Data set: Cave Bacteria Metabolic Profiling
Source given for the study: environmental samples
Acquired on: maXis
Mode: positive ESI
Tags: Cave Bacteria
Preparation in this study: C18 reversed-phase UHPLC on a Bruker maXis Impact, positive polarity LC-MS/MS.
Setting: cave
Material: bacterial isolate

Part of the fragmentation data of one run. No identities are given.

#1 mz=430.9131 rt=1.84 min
#1 (405.252 | 10)
#2 (337.194 | 19)
#3 (336.191 | 100)
#4 (271.179 | 8)
#5 (245.116 | 16)
#6 (239.139 | 36)
#7 (235.105 | 33)
#8 (229.158 | 14)
#9 (138.054 | 44)
#10 (129.102 | 9)

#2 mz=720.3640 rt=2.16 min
#1 (720.366 | 41)
#2 (623.314 | 11)
#3 (606.303 | 10)
#4 (605.303 | 22)
#5 (577.305 | 15)
#6 (429.216 | 20)
#7 (428.213 | 100)
#8 (392.163 | 10)
#9 (331.159 | 16)
#10 (253.127 | 11)

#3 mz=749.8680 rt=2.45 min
#1 (713.384 | 10)
#2 (508.245 | 6)
#3 (472.238 | 5)
#4 (455.215 | 6)
#5 (338.137 | 5)
#6 (332.146 | 9)
#7 (242.148 | 6)
#8 (216.141 | 11)
#9 (215.139 | 100)
#10 (169.133 | 6)

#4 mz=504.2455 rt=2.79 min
#1 (275.104 | 27)
#2 (244.129 | 100)
#3 (227.103 | 33)
#4 (215.140 | 65)
#5 (187.106 | 32)
#6 (185.092 | 28)
#7 (183.113 | 42)
#8 (136.077 | 27)
#9 (129.103 | 73)
#10 (110.071 | 37)

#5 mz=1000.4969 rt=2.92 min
#1 (998.516 | 6)
#2 (997.509 | 7)
#3 (606.302 | 7)
#4 (605.300 | 29)
#5 (604.298 | 100)
#6 (490.237 | 5)
#7 (489.234 | 19)
#8 (360.191 | 6)
#9 (261.123 | 7)
#10 (227.102 | 5)

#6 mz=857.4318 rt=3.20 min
#1 (857.429 | 20)
#2 (645.337 | 12)
#3 (644.334 | 38)
#4 (643.332 | 100)
#5 (611.305 | 12)
#6 (496.277 | 31)
#7 (397.209 | 54)
#8 (369.215 | 22)
#9 (284.125 | 63)
#10 (155.081 | 15)

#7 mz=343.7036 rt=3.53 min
#1 (311.185 | 22)
#2 (229.155 | 35)
#3 (217.133 | 24)
#4 (214.131 | 100)
#5 (197.104 | 48)
#6 (186.135 | 55)
#7 (169.109 | 90)
#8 (155.082 | 32)
#9 (127.087 | 31)
#10 (112.087 | 52)

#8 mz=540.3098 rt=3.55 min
#1 (537.304 | 10)
#2 (409.244 | 15)
#3 (308.198 | 16)
#4 (216.143 | 11)
#5 (215.140 | 100)
#6 (211.145 | 13)
#7 (200.140 | 62)
#8 (183.150 | 15)
#9 (183.113 | 13)
#10 (155.118 | 18)

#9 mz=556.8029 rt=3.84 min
#1 (455.264 | 38)
#2 (360.191 | 100)
#3 (263.138 | 91)
#4 (230.113 | 46)
#5 (229.157 | 61)
#6 (217.132 | 34)
#7 (199.107 | 37)
#8 (183.148 | 59)
#9 (120.081 | 47)
#10 (116.070 | 54)

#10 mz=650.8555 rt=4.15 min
#1 (365.222 | 20)
#2 (337.226 | 34)
#3 (300.192 | 24)
#4 (230.115 | 100)
#5 (229.153 | 20)
#6 (213.088 | 19)
#7 (201.124 | 48)
#8 (183.150 | 29)
#9 (173.129 | 38)
#10 (155.084 | 31)

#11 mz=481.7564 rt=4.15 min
#1 (471.231 | 11)
#2 (326.173 | 27)
#3 (245.130 | 36)
#4 (228.108 | 14)
#5 (227.105 | 64)
#6 (223.109 | 20)
#7 (217.135 | 54)
#8 (199.109 | 27)
#9 (121.085 | 13)
#10 (120.082 | 100)

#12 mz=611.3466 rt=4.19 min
#1 (583.321 | 16)
#2 (455.265 | 15)
#3 (395.263 | 13)
#4 (342.181 | 18)
#5 (296.196 | 24)
#6 (246.116 | 12)
#7 (245.114 | 100)
#8 (197.129 | 34)
#9 (169.133 | 21)
#10 (120.081 | 11)

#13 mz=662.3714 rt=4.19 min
#1 (583.320 | 14)
#2 (496.310 | 16)
#3 (455.263 | 14)
#4 (397.243 | 22)
#5 (342.179 | 12)
#6 (298.177 | 20)
#7 (246.116 | 13)
#8 (245.113 | 100)
#9 (199.107 | 9)
#10 (197.126 | 8)

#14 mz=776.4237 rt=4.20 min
#1 (725.417 | 14)
#2 (707.411 | 12)
#3 (583.324 | 28)
#4 (455.261 | 13)
#5 (326.207 | 13)
#6 (245.113 | 100)
#7 (244.127 | 12)
#8 (230.112 | 29)
#9 (229.153 | 23)
#10 (197.128 | 18)

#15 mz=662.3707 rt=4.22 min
#1 (583.326 | 26)
#2 (496.307 | 20)
#3 (397.239 | 27)
#4 (298.175 | 22)
#5 (246.115 | 18)
#6 (245.113 | 100)
#7 (244.127 | 35)
#8 (229.154 | 28)
#9 (227.103 | 24)
#10 (197.127 | 21)

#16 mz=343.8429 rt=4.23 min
#1 (341.180 | 21)
#2 (244.166 | 18)
#3 (240.135 | 27)
#4 (185.075 | 19)
#5 (183.082 | 17)
#6 (167.061 | 30)
#7 (129.103 | 15)
#8 (120.080 | 20)
#9 (110.071 | 100)
#10 (84.078 | 19)

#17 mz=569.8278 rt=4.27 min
#1 (472.289 | 41)
#2 (455.263 | 58)
#3 (358.199 | 38)
#4 (342.180 | 57)
#5 (245.115 | 100)
#6 (227.103 | 41)
#7 (213.158 | 38)
#8 (195.113 | 38)
#9 (185.165 | 51)
#10 (171.149 | 44)

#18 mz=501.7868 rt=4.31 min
#1 (383.228 | 26)
#2 (286.176 | 23)
#3 (245.128 | 43)
#4 (233.128 | 23)
#5 (229.154 | 100)
#6 (217.133 | 46)
#7 (213.159 | 27)
#8 (185.165 | 51)
#9 (155.081 | 38)
#10 (136.076 | 42)

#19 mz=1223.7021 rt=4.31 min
#1 (1223.698 | 85)
#2 (928.500 | 24)
#3 (927.503 | 49)
#4 (926.500 | 100)
#5 (881.534 | 36)
#6 (880.521 | 71)
#7 (584.318 | 19)
#8 (583.323 | 49)
#9 (472.239 | 20)
#10 (455.260 | 20)

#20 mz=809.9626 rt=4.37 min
#1 (638.348 | 7)
#2 (362.197 | 6)
#3 (361.193 | 25)
#4 (360.191 | 100)
#5 (308.195 | 5)
#6 (264.142 | 7)
#7 (263.139 | 45)
#8 (229.151 | 9)
#9 (200.139 | 11)
#10 (195.113 | 8)

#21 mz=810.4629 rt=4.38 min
#1 (638.355 | 8)
#2 (361.195 | 23)
#3 (360.191 | 100)
#4 (326.210 | 6)
#5 (264.137 | 10)
#6 (263.138 | 31)
#7 (245.118 | 7)
#8 (229.154 | 11)
#9 (211.145 | 6)
#10 (200.138 | 6)

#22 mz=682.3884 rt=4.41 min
#1 (453.245 | 48)
#2 (360.190 | 100)
#3 (340.163 | 33)
#4 (296.198 | 27)
#5 (263.137 | 94)
#6 (230.114 | 40)
#7 (229.156 | 42)
#8 (226.120 | 27)
#9 (183.148 | 30)
#10 (173.128 | 25)

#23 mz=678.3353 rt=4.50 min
#1 (354.140 | 20)
#2 (353.134 | 69)
#3 (326.205 | 34)
#4 (326.144 | 22)
#5 (325.139 | 100)
#6 (258.061 | 18)
#7 (229.156 | 24)
#8 (211.143 | 80)
#9 (183.149 | 85)
#10 (116.070 | 18)

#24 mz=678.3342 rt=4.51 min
#1 (450.187 | 11)
#2 (354.141 | 16)
#3 (353.134 | 47)
#4 (326.206 | 21)
#5 (326.143 | 25)
#6 (325.139 | 100)
#7 (258.063 | 22)
#8 (229.154 | 16)
#9 (211.144 | 64)
#10 (183.149 | 67)

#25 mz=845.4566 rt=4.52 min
#1 (843.399 | 100)
#2 (653.355 | 8)
#3 (455.263 | 9)
#4 (340.157 | 9)
#5 (245.112 | 56)
#6 (229.152 | 9)
#7 (227.098 | 11)
#8 (215.138 | 9)
#9 (211.143 | 7)
#10 (197.127 | 8)

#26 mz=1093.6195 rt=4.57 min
#1 (927.501 | 22)
#2 (926.498 | 40)
#3 (584.328 | 9)
#4 (583.323 | 27)
#5 (472.240 | 11)
#6 (345.184 | 22)
#7 (344.181 | 100)
#8 (229.119 | 9)
#9 (227.103 | 31)
#10 (199.108 | 14)

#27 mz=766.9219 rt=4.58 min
#1 (583.324 | 85)
#2 (508.275 | 83)
#3 (409.206 | 100)
#4 (381.213 | 88)
#5 (344.181 | 94)
#6 (342.178 | 52)
#7 (227.103 | 46)
#8 (199.107 | 52)
#9 (197.126 | 45)
#10 (169.133 | 56)

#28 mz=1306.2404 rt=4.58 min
#1 (927.496 | 36)
#2 (926.498 | 74)
#3 (654.367 | 19)
#4 (653.362 | 34)
#5 (583.323 | 42)
#6 (472.242 | 19)
#7 (453.244 | 15)
#8 (345.183 | 21)
#9 (344.181 | 100)
#10 (227.102 | 20)

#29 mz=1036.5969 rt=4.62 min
#1 (927.500 | 12)
#2 (926.503 | 33)
#3 (583.324 | 27)
#4 (472.237 | 12)
#5 (345.185 | 26)
#6 (344.180 | 100)
#7 (247.128 | 11)
#8 (229.117 | 11)
#9 (227.102 | 24)
#10 (199.106 | 11)

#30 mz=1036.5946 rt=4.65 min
#1 (927.499 | 20)
#2 (926.506 | 31)
#3 (583.320 | 30)
#4 (472.239 | 16)
#5 (455.262 | 13)
#6 (345.180 | 23)
#7 (344.179 | 100)
#8 (342.179 | 14)
#9 (227.102 | 26)
#10 (199.108 | 17)

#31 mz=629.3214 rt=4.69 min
#1 (301.128 | 46)
#2 (274.137 | 39)
#3 (273.134 | 100)
#4 (230.112 | 34)
#5 (229.152 | 37)
#6 (211.144 | 56)
#7 (206.058 | 21)
#8 (184.151 | 24)
#9 (183.148 | 63)
#10 (116.070 | 24)

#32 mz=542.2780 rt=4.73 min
#1 (475.223 | 49)
#2 (367.151 | 43)
#3 (312.155 | 81)
#4 (217.134 | 38)
#5 (213.086 | 100)
#6 (183.147 | 78)
#7 (155.083 | 68)
#8 (136.076 | 76)
#9 (129.100 | 71)
#10 (120.079 | 39)

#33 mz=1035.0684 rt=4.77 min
#1 (1032.617 | 36)
#2 (926.512 | 20)
#3 (828.447 | 31)
#4 (827.434 | 28)
#5 (638.347 | 26)
#6 (584.326 | 25)
#7 (583.326 | 57)
#8 (326.213 | 20)
#9 (246.119 | 26)
#10 (245.112 | 100)

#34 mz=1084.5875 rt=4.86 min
#1 (1032.612 | 26)
#2 (927.505 | 33)
#3 (926.496 | 50)
#4 (638.349 | 36)
#5 (583.315 | 31)
#6 (537.301 | 23)
#7 (344.180 | 100)
#8 (230.114 | 27)
#9 (229.153 | 25)
#10 (227.102 | 34)

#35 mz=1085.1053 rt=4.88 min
#1 (1083.549 | 57)
#2 (927.504 | 35)
#3 (926.499 | 30)
#4 (584.326 | 33)
#5 (583.325 | 52)
#6 (455.253 | 32)
#7 (345.185 | 35)
#8 (344.179 | 100)
#9 (337.222 | 32)
#10 (227.102 | 32)

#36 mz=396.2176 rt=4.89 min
#1 (353.138 | 19)
#2 (325.142 | 100)
#3 (259.063 | 18)
#4 (258.064 | 16)
#5 (240.056 | 31)
#6 (183.148 | 17)
#7 (147.105 | 21)
#8 (138.064 | 16)
#9 (120.080 | 31)
#10 (110.067 | 29)

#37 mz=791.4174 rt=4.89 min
#1 (450.184 | 24)
#2 (439.293 | 18)
#3 (354.136 | 18)
#4 (353.133 | 100)
#5 (326.207 | 26)
#6 (325.138 | 63)
#7 (230.161 | 22)
#8 (229.154 | 65)
#9 (227.111 | 18)
#10 (183.149 | 36)

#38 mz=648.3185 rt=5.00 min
#1 (648.312 | 100)
#2 (551.242 | 25)
#3 (325.122 | 25)
#4 (297.134 | 73)
#5 (251.092 | 28)
#6 (229.151 | 32)
#7 (226.111 | 28)
#8 (217.135 | 23)
#9 (199.106 | 24)
#10 (110.069 | 35)

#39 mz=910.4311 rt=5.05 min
#1 (910.440 | 100)
#2 (817.990 | 14)
#3 (797.338 | 30)
#4 (527.220 | 21)
#5 (384.237 | 19)
#6 (283.132 | 14)
#7 (230.110 | 35)
#8 (133.065 | 17)
#9 (129.105 | 18)
#10 (120.081 | 14)

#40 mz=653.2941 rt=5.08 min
#1 (437.177 | 11)
#2 (326.198 | 14)
#3 (325.100 | 22)
#4 (324.096 | 100)
#5 (297.117 | 12)
#6 (296.103 | 37)
#7 (266.125 | 13)
#8 (217.118 | 33)
#9 (211.140 | 13)
#10 (183.148 | 19)

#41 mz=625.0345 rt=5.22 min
#1 (623.031 | 31)
#2 (622.029 | 100)
#3 (558.013 | 5)
#4 (541.010 | 3)
#5 (540.006 | 14)
#6 (477.988 | 7)
#7 (475.993 | 5)
#8 (455.987 | 3)
#9 (393.972 | 4)
#10 (331.953 | 3)

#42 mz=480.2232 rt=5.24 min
#1 (268.131 | 13)
#2 (267.132 | 20)
#3 (266.128 | 100)
#4 (248.120 | 8)
#5 (213.065 | 14)
#6 (195.058 | 10)
#7 (185.071 | 14)
#8 (167.058 | 10)
#9 (129.104 | 11)
#10 (84.079 | 10)

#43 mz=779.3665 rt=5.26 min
#1 (472.234 | 21)
#2 (355.160 | 10)
#3 (310.149 | 6)
#4 (309.139 | 18)
#5 (308.139 | 100)
#6 (281.149 | 9)
#7 (280.193 | 5)
#8 (280.144 | 81)
#9 (227.123 | 6)
#10 (226.117 | 12)

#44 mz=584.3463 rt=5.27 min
#1 (566.336 | 46)
#2 (558.003 | 28)
#3 (438.280 | 36)
#4 (324.243 | 25)
#5 (324.205 | 43)
#6 (229.134 | 45)
#7 (215.139 | 100)
#8 (211.177 | 41)
#9 (211.128 | 30)
#10 (120.080 | 23)

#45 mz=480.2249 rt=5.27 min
#1 (294.128 | 13)
#2 (267.131 | 21)
#3 (266.128 | 100)
#4 (248.114 | 12)
#5 (238.098 | 18)
#6 (237.095 | 13)
#7 (229.156 | 11)
#8 (213.064 | 16)
#9 (111.075 | 14)
#10 (84.047 | 12)

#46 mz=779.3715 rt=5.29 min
#1 (675.316 | 9)
#2 (473.258 | 10)
#3 (472.233 | 17)
#4 (355.162 | 10)
#5 (309.143 | 26)
#6 (308.139 | 100)
#7 (281.146 | 19)
#8 (280.143 | 69)
#9 (120.085 | 9)
#10 (84.084 | 9)

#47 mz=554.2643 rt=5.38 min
#1 (326.202 | 25)
#2 (325.095 | 26)
#3 (324.093 | 80)
#4 (306.085 | 25)
#5 (297.104 | 29)
#6 (296.101 | 100)
#7 (213.064 | 20)
#8 (212.085 | 19)
#9 (195.050 | 19)
#10 (129.102 | 29)

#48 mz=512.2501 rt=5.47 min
#1 (314.125 | 10)
#2 (308.136 | 36)
#3 (281.146 | 33)
#4 (280.143 | 100)
#5 (213.060 | 20)
#6 (212.085 | 20)
#7 (195.058 | 14)
#8 (167.060 | 12)
#9 (129.101 | 10)
#10 (103.057 | 9)

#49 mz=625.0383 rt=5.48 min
#1 (623.030 | 46)
#2 (622.028 | 100)
#3 (558.013 | 7)
#4 (541.009 | 4)
#5 (540.005 | 19)
#6 (477.986 | 9)
#7 (475.992 | 5)
#8 (455.986 | 4)
#9 (415.971 | 5)
#10 (393.968 | 5)

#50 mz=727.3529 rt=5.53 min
#1 (403.155 | 13)
#2 (402.155 | 34)
#3 (375.159 | 16)
#4 (374.160 | 100)
#5 (326.207 | 24)
#6 (307.084 | 14)
#7 (212.145 | 11)
#8 (211.143 | 40)
#9 (183.149 | 51)
#10 (116.072 | 16)

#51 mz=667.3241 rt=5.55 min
#1 (622.026 | 9)
#2 (293.110 | 26)
#3 (292.107 | 90)
#4 (266.114 | 4)
#5 (265.111 | 14)
#6 (264.113 | 100)
#7 (229.152 | 4)
#8 (185.070 | 6)
#9 (167.062 | 4)
#10 (86.097 | 4)

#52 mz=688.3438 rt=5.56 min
#1 (460.193 | 22)
#2 (363.145 | 54)
#3 (336.150 | 16)
#4 (335.148 | 100)
#5 (326.208 | 28)
#6 (268.070 | 43)
#7 (212.146 | 12)
#8 (211.144 | 86)
#9 (183.149 | 68)
#10 (116.072 | 13)

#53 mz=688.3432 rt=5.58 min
#1 (460.194 | 14)
#2 (364.148 | 19)
#3 (363.143 | 69)
#4 (336.150 | 20)
#5 (335.150 | 100)
#6 (326.203 | 24)
#7 (268.072 | 42)
#8 (211.144 | 59)
#9 (183.148 | 65)
#10 (116.071 | 23)

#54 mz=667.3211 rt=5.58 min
#1 (622.034 | 25)
#2 (294.114 | 4)
#3 (293.111 | 24)
#4 (292.107 | 100)
#5 (265.117 | 29)
#6 (264.111 | 90)
#7 (263.136 | 6)
#8 (173.132 | 4)
#9 (167.062 | 5)
#10 (129.100 | 5)

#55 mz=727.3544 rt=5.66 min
#1 (403.169 | 23)
#2 (402.201 | 28)
#3 (402.151 | 49)
#4 (375.158 | 19)
#5 (374.162 | 100)
#6 (326.211 | 44)
#7 (312.137 | 30)
#8 (229.149 | 25)
#9 (211.148 | 78)
#10 (183.147 | 54)

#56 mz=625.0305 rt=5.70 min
#1 (623.030 | 39)
#2 (622.030 | 100)
#3 (558.012 | 6)
#4 (541.003 | 3)
#5 (540.006 | 17)
#6 (477.987 | 8)
#7 (475.991 | 5)
#8 (455.987 | 4)
#9 (413.977 | 3)
#10 (393.971 | 4)

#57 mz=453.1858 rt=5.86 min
#1 (453.187 | 100)
#2 (451.156 | 19)
#3 (366.173 | 15)
#4 (341.230 | 14)
#5 (309.141 | 16)
#6 (169.177 | 17)
#7 (162.925 | 15)
#8 (147.108 | 21)
#9 (110.067 | 14)
#10 (86.095 | 18)

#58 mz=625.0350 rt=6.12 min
#1 (623.032 | 37)
#2 (622.029 | 100)
#3 (558.017 | 6)
#4 (541.006 | 5)
#5 (540.005 | 18)
#6 (477.987 | 8)
#7 (475.992 | 4)
#8 (415.969 | 3)
#9 (393.970 | 4)
#10 (331.951 | 3)

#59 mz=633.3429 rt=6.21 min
#1 (377.198 | 16)
#2 (327.208 | 14)
#3 (309.139 | 33)
#4 (308.141 | 94)
#5 (282.154 | 16)
#6 (281.152 | 17)
#7 (280.145 | 100)
#8 (229.154 | 27)
#9 (211.144 | 18)
#10 (183.145 | 16)

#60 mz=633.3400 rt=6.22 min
#1 (326.203 | 10)
#2 (309.136 | 9)
#3 (308.141 | 73)
#4 (281.151 | 46)
#5 (280.146 | 100)
#6 (230.158 | 12)
#7 (229.150 | 11)
#8 (219.056 | 11)
#9 (211.144 | 10)
#10 (183.146 | 10)

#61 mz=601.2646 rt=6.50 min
#1 (601.264 | 100)
#2 (441.232 | 12)
#3 (249.031 | 15)
#4 (248.000 | 12)
#5 (246.993 | 13)
#6 (231.100 | 14)
#7 (225.099 | 13)
#8 (221.014 | 14)
#9 (199.932 | 12)
#10 (138.094 | 13)

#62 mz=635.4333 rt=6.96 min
#1 (635.436 | 100)
#2 (462.852 | 10)
#3 (365.133 | 25)
#4 (315.193 | 13)
#5 (291.008 | 10)
#6 (269.319 | 11)
#7 (227.075 | 10)
#8 (200.903 | 14)
#9 (151.096 | 10)
#10 (143.953 | 15)

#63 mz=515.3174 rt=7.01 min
#1 (515.316 | 100)
#2 (422.811 | 8)
#3 (409.837 | 8)
#4 (399.119 | 10)
#5 (373.928 | 9)
#6 (372.238 | 9)
#7 (314.269 | 8)
#8 (293.172 | 10)
#9 (259.076 | 9)
#10 (103.053 | 9)

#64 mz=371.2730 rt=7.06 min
#1 (371.275 | 100)
#2 (331.251 | 8)
#3 (328.231 | 19)
#4 (327.216 | 11)
#5 (227.204 | 8)
#6 (211.159 | 9)
#7 (175.152 | 9)
#8 (151.039 | 10)
#9 (111.068 | 9)
#10 (110.067 | 8)

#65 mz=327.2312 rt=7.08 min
#1 (325.218 | 100)
#2 (277.224 | 45)
#3 (247.168 | 44)
#4 (214.989 | 40)
#5 (203.968 | 39)
#6 (149.024 | 43)
#7 (147.072 | 38)
#8 (109.100 | 57)
#9 (105.034 | 42)
#10 (93.072 | 55)

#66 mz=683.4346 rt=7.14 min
#1 (683.433 | 100)
#2 (550.498 | 5)
#3 (371.211 | 5)
#4 (301.144 | 12)
#5 (283.103 | 5)
#6 (215.144 | 6)
#7 (191.047 | 5)
#8 (150.032 | 5)
#9 (110.074 | 5)
#10 (89.059 | 5)

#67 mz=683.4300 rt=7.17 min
#1 (683.432 | 100)
#2 (651.235 | 12)
#3 (621.269 | 11)
#4 (303.138 | 13)
#5 (301.140 | 25)
#6 (263.947 | 11)
#7 (181.062 | 11)
#8 (162.912 | 11)
#9 (159.912 | 12)
#10 (115.077 | 11)

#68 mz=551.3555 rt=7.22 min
#1 (551.354 | 100)
#2 (327.224 | 9)
#3 (326.208 | 7)
#4 (284.815 | 6)
#5 (244.078 | 5)
#6 (217.093 | 6)
#7 (201.125 | 7)
#8 (186.085 | 11)
#9 (164.934 | 7)
#10 (86.096 | 7)

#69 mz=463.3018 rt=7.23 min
#1 (463.300 | 100)
#2 (377.190 | 7)
#3 (346.147 | 7)
#4 (345.228 | 6)
#5 (337.200 | 6)
#6 (215.087 | 7)
#7 (198.182 | 7)
#8 (186.078 | 8)
#9 (156.083 | 6)
#10 (109.127 | 6)

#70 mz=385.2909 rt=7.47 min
#1 (385.289 | 100)
#2 (339.214 | 18)
#3 (330.167 | 17)
#4 (328.235 | 18)
#5 (327.227 | 24)
#6 (205.194 | 13)
#7 (135.079 | 14)
#8 (131.971 | 13)
#9 (119.081 | 13)
#10 (117.964 | 13)

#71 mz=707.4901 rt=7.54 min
#1 (707.498 | 100)
#2 (345.241 | 11)
#3 (337.091 | 13)
#4 (321.253 | 13)
#5 (200.067 | 12)
#6 (195.060 | 12)
#7 (186.123 | 11)
#8 (96.082 | 13)
#9 (87.054 | 14)
#10 (86.096 | 12)

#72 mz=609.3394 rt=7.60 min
#1 (609.343 | 100)
#2 (589.174 | 7)
#3 (411.159 | 8)
#4 (328.234 | 12)
#5 (327.226 | 44)
#6 (321.260 | 7)
#7 (313.160 | 7)
#8 (183.147 | 7)
#9 (133.088 | 10)
#10 (120.061 | 8)

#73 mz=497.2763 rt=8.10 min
#1 (497.275 | 100)
#2 (442.210 | 16)
#3 (441.209 | 12)
#4 (392.968 | 13)
#5 (235.049 | 18)
#6 (225.947 | 12)
#7 (211.143 | 12)
#8 (134.087 | 12)
#9 (133.083 | 17)
#10 (110.105 | 12)

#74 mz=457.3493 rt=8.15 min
#1 (457.348 | 100)
#2 (429.330 | 9)
#3 (343.209 | 7)
#4 (327.233 | 10)
#5 (249.128 | 8)
#6 (229.134 | 7)
#7 (215.161 | 8)
#8 (213.892 | 10)
#9 (212.148 | 8)
#10 (184.890 | 12)

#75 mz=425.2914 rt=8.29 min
#1 (425.288 | 100)
#2 (324.335 | 18)
#3 (260.978 | 10)
#4 (231.143 | 12)
#5 (186.099 | 10)
#6 (184.882 | 10)
#7 (171.031 | 10)
#8 (141.072 | 11)
#9 (121.104 | 11)
#10 (95.050 | 13)

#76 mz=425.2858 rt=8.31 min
#1 (425.286 | 100)
#2 (398.254 | 11)
#3 (324.317 | 12)
#4 (289.139 | 12)
#5 (284.805 | 14)
#6 (207.206 | 10)
#7 (175.150 | 12)
#8 (173.134 | 11)
#9 (138.059 | 14)
#10 (137.073 | 15)

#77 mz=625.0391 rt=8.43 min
#1 (623.031 | 32)
#2 (622.029 | 100)
#3 (558.014 | 5)
#4 (541.011 | 4)
#5 (540.004 | 15)
#6 (477.989 | 6)
#7 (455.983 | 4)
#8 (415.969 | 5)
#9 (413.978 | 4)
#10 (393.971 | 4)

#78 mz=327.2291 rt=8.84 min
#1 (327.230 | 100)
#2 (325.212 | 12)
#3 (195.080 | 13)
#4 (160.058 | 12)
#5 (140.894 | 12)
#6 (136.125 | 11)
#7 (118.070 | 16)
#8 (103.075 | 12)
#9 (96.092 | 15)
#10 (83.090 | 14)

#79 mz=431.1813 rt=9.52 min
#1 (431.178 | 100)
#2 (416.155 | 13)
#3 (411.737 | 10)
#4 (387.166 | 9)
#5 (385.180 | 9)
#6 (371.176 | 10)
#7 (324.792 | 9)
#8 (284.795 | 9)
#9 (253.081 | 10)
#10 (105.042 | 9)

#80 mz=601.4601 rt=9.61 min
#1 (601.462 | 100)
#2 (580.185 | 4)
#3 (438.050 | 4)
#4 (342.197 | 4)
#5 (340.985 | 4)
#6 (322.268 | 4)
#7 (315.189 | 4)
#8 (299.192 | 4)
#9 (184.108 | 4)
#10 (90.971 | 4)

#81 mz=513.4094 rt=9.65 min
#1 (513.411 | 100)
#2 (511.560 | 3)
#3 (510.077 | 4)
#4 (505.250 | 3)
#5 (384.861 | 3)
#6 (378.891 | 2)
#7 (364.156 | 2)
#8 (199.149 | 3)
#9 (184.891 | 2)
#10 (111.079 | 2)

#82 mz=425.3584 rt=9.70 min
#1 (425.359 | 100)
#2 (363.337 | 3)
#3 (324.338 | 3)
#4 (301.376 | 3)
#5 (281.084 | 3)
#6 (248.950 | 3)
#7 (196.086 | 3)
#8 (145.013 | 3)
#9 (136.055 | 3)
#10 (83.092 | 4)

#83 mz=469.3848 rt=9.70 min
#1 (469.384 | 100)
#2 (407.301 | 2)
#3 (285.957 | 2)
#4 (272.086 | 2)
#5 (256.276 | 2)
#6 (198.930 | 2)
#7 (165.170 | 2)
#8 (162.998 | 2)
#9 (138.915 | 2)
#10 (101.069 | 2)

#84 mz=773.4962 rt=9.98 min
#1 (773.503 | 9)
#2 (771.474 | 9)
#3 (657.429 | 10)
#4 (538.492 | 12)
#5 (537.485 | 10)
#6 (417.116 | 8)
#7 (384.748 | 8)
#8 (365.162 | 9)
#9 (237.013 | 100)
#10 (120.965 | 13)

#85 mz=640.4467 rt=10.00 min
#1 (640.441 | 100)
#2 (637.646 | 14)
#3 (525.833 | 15)
#4 (524.471 | 13)
#5 (449.386 | 12)
#6 (285.805 | 16)
#7 (284.818 | 16)
#8 (281.207 | 13)
#9 (175.152 | 12)
#10 (146.908 | 14)

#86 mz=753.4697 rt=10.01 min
#1 (753.466 | 100)
#2 (547.642 | 16)
#3 (537.486 | 81)
#4 (416.105 | 15)
#5 (340.232 | 14)
#6 (208.886 | 14)
#7 (198.973 | 93)
#8 (137.135 | 16)
#9 (108.087 | 18)
#10 (68.020 | 14)

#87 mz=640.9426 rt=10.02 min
#1 (640.941 | 100)
#2 (639.402 | 41)
#3 (523.470 | 13)
#4 (349.252 | 13)
#5 (291.031 | 13)
#6 (183.087 | 13)
#7 (175.110 | 13)
#8 (170.958 | 13)
#9 (133.083 | 13)
#10 (108.965 | 15)

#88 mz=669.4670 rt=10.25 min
#1 (669.464 | 100)
#2 (667.411 | 14)
#3 (667.394 | 20)
#4 (622.034 | 9)
#5 (622.016 | 10)
#6 (365.127 | 7)
#7 (266.177 | 7)
#8 (158.963 | 7)
#9 (139.044 | 7)
#10 (114.103 | 9)

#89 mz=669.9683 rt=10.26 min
#1 (669.966 | 100)
#2 (668.402 | 26)
#3 (667.402 | 48)
#4 (461.108 | 16)
#5 (342.757 | 15)
#6 (284.803 | 25)
#7 (219.115 | 16)
#8 (115.114 | 21)
#9 (107.973 | 16)
#10 (89.059 | 19)

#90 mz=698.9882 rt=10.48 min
#1 (698.993 | 100)
#2 (690.374 | 9)
#3 (321.246 | 16)
#4 (311.284 | 12)
#5 (284.802 | 10)
#6 (265.101 | 10)
#7 (219.039 | 9)
#8 (216.935 | 9)
#9 (151.150 | 10)
#10 (80.948 | 10)

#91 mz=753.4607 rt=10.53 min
#1 (753.470 | 100)
#2 (709.389 | 15)
#3 (679.434 | 13)
#4 (537.484 | 39)
#5 (496.814 | 14)
#6 (424.288 | 12)
#7 (383.081 | 13)
#8 (198.973 | 65)
#9 (190.898 | 13)
#10 (109.099 | 12)

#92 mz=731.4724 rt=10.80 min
#1 (731.481 | 15)
#2 (729.007 | 13)
#3 (728.519 | 23)
#4 (728.015 | 20)
#5 (559.466 | 9)
#6 (537.486 | 23)
#7 (196.010 | 10)
#8 (195.004 | 100)
#9 (107.973 | 10)
#10 (90.977 | 9)

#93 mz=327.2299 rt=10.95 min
#1 (233.907 | 44)
#2 (192.876 | 71)
#3 (184.122 | 46)
#4 (181.046 | 42)
#5 (165.112 | 44)
#6 (158.964 | 100)
#7 (120.080 | 49)
#8 (118.966 | 46)
#9 (104.991 | 43)
#10 (90.976 | 95)

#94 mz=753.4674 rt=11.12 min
#1 (753.468 | 100)
#2 (751.516 | 18)
#3 (537.517 | 18)
#4 (289.234 | 16)
#5 (217.920 | 17)
#6 (216.987 | 19)
#7 (198.971 | 54)
#8 (173.148 | 21)
#9 (158.963 | 27)
#10 (138.910 | 17)

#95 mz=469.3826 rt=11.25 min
#1 (469.383 | 100)
#2 (467.784 | 14)
#3 (357.207 | 14)
#4 (308.007 | 15)
#5 (284.809 | 14)
#6 (273.162 | 14)
#7 (268.081 | 15)
#8 (177.012 | 14)
#9 (163.009 | 21)
#10 (148.007 | 14)

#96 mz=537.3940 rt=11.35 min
#1 (537.398 | 100)
#2 (535.379 | 11)
#3 (535.319 | 32)
#4 (369.209 | 9)
#5 (364.054 | 8)
#6 (329.222 | 15)
#7 (271.935 | 9)
#8 (195.124 | 9)
#9 (181.946 | 9)
#10 (98.938 | 8)

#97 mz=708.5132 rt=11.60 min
#1 (664.462 | 29)
#2 (663.453 | 63)
#3 (609.392 | 19)
#4 (608.398 | 35)
#5 (607.399 | 40)
#6 (552.332 | 36)
#7 (551.335 | 100)
#8 (496.276 | 37)
#9 (495.265 | 72)
#10 (439.202 | 19)

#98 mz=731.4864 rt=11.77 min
#1 (731.477 | 19)
#2 (559.473 | 12)
#3 (537.488 | 21)
#4 (468.150 | 12)
#5 (390.235 | 13)
#6 (195.005 | 100)
#7 (193.006 | 13)
#8 (176.988 | 15)
#9 (148.980 | 14)
#10 (103.977 | 12)

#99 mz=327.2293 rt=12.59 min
#1 (327.227 | 100)
#2 (325.218 | 22)
#3 (251.907 | 24)
#4 (236.893 | 21)
#5 (215.892 | 21)
#6 (210.185 | 20)
#7 (204.884 | 20)
#8 (204.854 | 25)
#9 (115.962 | 29)
#10 (90.973 | 19)

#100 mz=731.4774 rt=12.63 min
#1 (577.479 | 10)
#2 (574.356 | 11)
#3 (539.479 | 11)
#4 (537.488 | 14)
#5 (500.304 | 10)
#6 (459.191 | 10)
#7 (196.006 | 11)
#8 (195.005 | 100)
#9 (158.967 | 11)
#10 (90.976 | 12)

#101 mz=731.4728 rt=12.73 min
#1 (731.473 | 15)
#2 (701.074 | 11)
#3 (559.477 | 11)
#4 (537.491 | 14)
#5 (537.451 | 15)
#6 (496.818 | 12)
#7 (327.237 | 11)
#8 (303.024 | 12)
#9 (195.001 | 100)
#10 (158.964 | 11)

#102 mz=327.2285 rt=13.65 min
#1 (327.230 | 100)
#2 (325.215 | 23)
#3 (256.891 | 19)
#4 (240.874 | 15)
#5 (235.887 | 21)
#6 (233.899 | 20)
#7 (215.885 | 32)
#8 (115.960 | 18)
#9 (104.008 | 17)
#10 (90.980 | 15)
